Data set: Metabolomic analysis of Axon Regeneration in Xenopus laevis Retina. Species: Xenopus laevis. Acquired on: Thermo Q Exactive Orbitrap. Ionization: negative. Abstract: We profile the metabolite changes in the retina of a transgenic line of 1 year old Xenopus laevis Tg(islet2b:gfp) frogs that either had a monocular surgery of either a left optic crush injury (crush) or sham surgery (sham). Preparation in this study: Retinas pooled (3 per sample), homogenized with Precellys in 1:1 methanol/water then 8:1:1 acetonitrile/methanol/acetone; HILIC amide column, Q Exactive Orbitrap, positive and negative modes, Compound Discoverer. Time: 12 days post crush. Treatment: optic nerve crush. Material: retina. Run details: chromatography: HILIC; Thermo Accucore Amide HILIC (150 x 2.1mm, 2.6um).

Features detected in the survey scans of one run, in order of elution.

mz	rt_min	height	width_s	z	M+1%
118.9231	5.23	6.7e4	14	-	-
130.0863	5.23	5.1e4	14	-	-
117.9179	5.23	5.0e4	12	-	-
133.9225	5.23	4.8e4	20	-	-
159.0654	5.23	4.8e4	12	-	-
137.0234	5.23	4.7e4	12	-	-
246.0927	5.23	4.0e4	10	-	-
789.4870	5.23	3.8e4	7	-	-
130.9279	5.23	3.7e4	14	-	-
114.9887	5.23	3.3e4	13	-	-
118.9257	5.23	3.2e4	14	-	-
100.9322	5.23	3.0e4	9	-	-
136.8913	5.24	2.9e5	7	-	-
156.0558	5.24	6.8e4	12	-	-
135.9699	5.24	5.6e4	7	-	-
91.0113	5.28	2.5e5	17	-	-
246.1247	5.28	7.5e4	12	-	-
91.0277	5.28	4.9e4	15	-	-
173.0814	5.28	2.4e4	6	-	-
200.1188	5.30	4.0e5	13	1	15
120.9267	5.30	3.5e5	12	-	-
108.9008	5.30	2.2e5	7	-	-
129.9618	5.30	1.6e5	9	-	-
172.0909	5.30	1.4e5	14	-	-
232.1089	5.30	1.2e5	9	-	-
236.0325	5.30	9.1e4	5	-	-
90.9910	5.30	9.0e4	17	-	-
296.8824	5.30	8.5e4	5	-	-
142.9742	5.30	8.2e4	10	-	-
286.8537	5.30	7.1e4	8	-	-
180.9724	5.30	6.3e4	14	-	-
144.9764	5.30	6.1e4	10	-	-
264.1355	5.30	5.9e4	12	-	-
145.9258	5.30	5.6e4	10	-	-
128.9609	5.30	5.4e4	6	-	-
173.9254	5.30	4.5e4	18	-	-
206.0124	5.30	4.4e4	13	-	-
192.8627	5.30	3.5e4	9	-	-
87.7227	5.30	3.4e4	14	-	-
91.4909	5.30	3.4e4	7	-	-
87.7205	5.31	4.2e4	13	-	-
87.7223	5.31	3.7e4	19	-	-
212.9205	5.33	4.0e5	6	-	-
225.0613	5.33	2.9e5	5	-	-
173.0843	5.33	2.1e5	14	-	-
254.1246	5.33	1.6e5	8	-	-
321.2106	5.33	1.4e5	8	-	-
202.8916	5.33	1.3e5	8	-	-
192.0507	5.33	1.1e5	9	-	-
260.1405	5.33	9.7e4	10	-	-
135.0288	5.33	9.3e4	14	-	-
71.0125	5.33	9.0e4	13	-	-
142.9808	5.33	8.4e4	16	-	-
103.0388	5.33	6.7e4	16	-	-
136.1064	5.33	6.0e4	12	-	-
214.9187	5.33	5.5e4	8	-	-
100.0028	5.33	4.9e4	6	-	-
224.0772	5.33	4.8e4	8	-	-
135.9700	5.33	4.7e4	5	-	-
126.9792	5.33	4.2e4	6	-	-
218.9630	5.33	4.0e4	8	-	-
230.0124	5.33	3.8e4	5	-	-
87.7177	5.33	3.8e4	7	-	-
122.9248	5.33	3.3e4	7	-	-
146.0449	5.33	3.3e4	10	-	-
115.0138	5.33	3.1e4	22	-	-
178.9766	5.33	3.0e4	13	-	-
194.9881	5.33	2.8e4	13	-	-
285.0362	5.33	2.7e4	7	-	-
119.9927	5.33	2.6e4	6	-	-
270.8799	5.33	2.5e4	9	-	-
196.9464	5.35	1.5e5	7	-	-
135.0748	5.35	1.3e5	6	-	-
179.0554	5.35	1.2e5	5	-	-
266.0882	5.35	7.2e4	6	-	-
193.9262	5.35	6.6e4	14	-	-
186.9175	5.35	6.2e4	9	-	-
133.0132	5.35	2.9e4	8	-	-
160.0221	5.37	2.1e4	15	-	-
138.8591	5.42	2.6e5	6	-	-
128.8770	5.42	2.4e5	6	-	-
188.9325	5.42	9.2e4	5	-	-
197.8073	5.42	6.8e4	4	-	-
265.9890	5.42	5.4e4	5	-	-
178.9036	5.42	4.7e4	7	-	-
207.8363	5.42	3.8e4	5	-	-
191.9284	5.42	3.2e4	5	-	-
142.8957	5.42	3.0e4	20	-	-
194.9237	5.42	2.8e4	9	-	-
225.8970	5.42	2.4e4	6	-	-
240.8552	5.42	1.5e4	6	-	-
263.9576	5.42	1.3e4	6	-	-
293.0068	5.42	1.2e4	6	-	-
126.8799	5.44	3.8e5	6	-	-
214.1346	5.44	3.7e5	4	-	-
186.1030	5.44	3.7e5	3	1	12
200.1188	5.44	3.4e5	6	-	-
189.9309	5.44	2.7e5	6	-	-
204.9436	5.44	2.5e5	6	-	-
174.8642	5.44	2.3e5	6	-	-
184.8859	5.44	2.3e5	6	-	-
146.9376	5.44	2.2e5	6	-	-
91.0051	5.44	2.1e5	4	-	-
148.0064	5.44	1.9e5	6	-	-
163.8387	5.44	1.8e5	4	-	-
155.8733	5.44	1.7e5	10	-	-
173.0843	5.44	1.7e5	3	1	10
186.8829	5.44	1.6e5	6	-	-
84.9499	5.44	1.6e5	6	-	-
168.8747	5.44	1.6e5	6	-	-
235.9259	5.44	1.5e5	6	-	-
130.9566	5.44	1.4e5	6	-	-
282.0379	5.44	1.2e5	5	-	-
127.8963	5.44	1.1e5	7	-	-
232.1089	5.44	1.1e5	4	-	-
171.8704	5.44	1.1e5	5	-	-
274.8901	5.44	1.0e5	4	-	-
272.0092	5.44	9.2e4	7	-	-
249.9417	5.44	9.1e4	6	-	-
235.0835	5.44	9.0e4	14	-	-
169.8732	5.44	8.9e4	6	-	-
179.9021	5.44	8.9e4	7	-	-
162.9815	5.44	8.3e4	6	-	-
260.1405	5.44	8.1e4	6	-	-
250.1117	5.44	7.6e4	6	-	-
135.9699	5.44	7.3e4	4	-	-
236.0959	5.44	6.8e4	6	1	18
187.8604	5.44	6.2e4	4	-	-
140.9851	5.44	6.1e4	4	-	-
182.0219	5.44	5.8e4	13	-	-
287.0844	5.44	5.5e4	5	-	-
276.0177	5.44	5.5e4	4	-	-
157.8708	5.44	5.1e4	14	-	-
181.8993	5.44	5.0e4	6	-	-
138.9059	5.44	4.8e4	6	-	-
421.2270	5.44	4.6e4	6	-	-
196.9118	5.44	4.5e4	6	-	-
205.8392	5.44	4.2e4	4	-	-
91.0181	5.44	4.2e4	4	-	-
256.0593	5.44	4.0e4	5	-	-
203.9467	5.44	3.9e4	6	-	-
264.8611	5.44	3.6e4	7	-	-
173.8675	5.44	3.6e4	4	-	-
391.1893	5.44	3.6e4	5	-	-
219.0902	5.44	3.6e4	5	-	-
194.1028	5.44	3.5e4	4	-	-
307.9609	5.44	3.4e4	6	-	-
264.1355	5.44	3.3e4	6	-	-
524.2783	5.44	3.2e4	6	-	-
274.0063	5.44	3.2e4	6	-	-
159.8443	5.44	3.1e4	6	-	-
231.9314	5.44	3.1e4	7	-	-
145.9407	5.44	3.0e4	7	-	-
293.1761	5.44	2.9e4	5	-	-
299.9733	5.44	2.9e4	4	-	-
130.8740	5.44	2.8e4	6	-	-
568.2682	5.44	2.8e4	4	-	-
218.9594	5.44	2.7e4	5	-	-
263.9774	5.44	2.5e4	4	-	-
124.8846	5.44	2.2e4	5	-	-
162.9020	5.44	2.2e4	21	-	-
245.9472	5.44	2.1e4	6	-	-
217.8652	5.44	2.1e4	5	-	-
188.8800	5.44	2.1e4	6	-	-
238.8581	5.44	2.0e4	5	-	-
285.9087	5.44	2.0e4	5	-	-
327.0357	5.44	2.0e4	6	-	-
273.8930	5.44	2.0e4	4	-	-
91.8759	5.44	2.0e4	6	-	-
309.9584	5.44	1.9e4	12	-	-
261.9802	5.44	1.7e4	7	-	-
105.9593	5.44	1.7e4	5	-	-
184.0189	5.44	1.7e4	5	-	-
122.8931	5.44	1.7e4	4	-	-
182.8905	5.44	1.4e4	9	-	-
293.0894	5.44	1.2e4	6	-	-
326.8302	5.44	1.1e4	12	-	-
612.3310	5.44	1.1e4	6	-	-
144.8939	5.44	1.1e4	6	-	-
342.8775	5.44	1.0e4	18	-	-
186.1031	5.47	2.0e5	3	1	23
162.8347	5.47	2.0e4	12	-	-
182.9879	5.47	1.6e4	16	-	-
150.9245	5.47	1.3e4	7	-	-
126.9040	5.47	9.9e3	6	-	-
209.0613	5.49	2.7e4	5	-	-
225.0612	5.54	2.1e5	5	-	-
221.8001	5.54	1.4e5	4	-	-
176.8166	5.54	1.4e4	13	-	-
82.9529	5.56	3.0e5	7	-	-
127.8963	5.58	1.5e5	5	-	-
381.1602	5.58	7.1e4	6	-	-
248.8870	5.58	6.4e4	5	-	-
222.0800	5.58	5.3e4	6	-	-
305.9634	5.58	3.5e4	5	-	-
92.9268	5.58	2.9e4	4	-	-
250.8841	5.58	2.5e4	5	-	-
336.0779	5.58	2.5e4	4	-	-
192.9282	5.58	2.1e4	7	-	-
94.9238	5.58	2.0e4	4	-	-
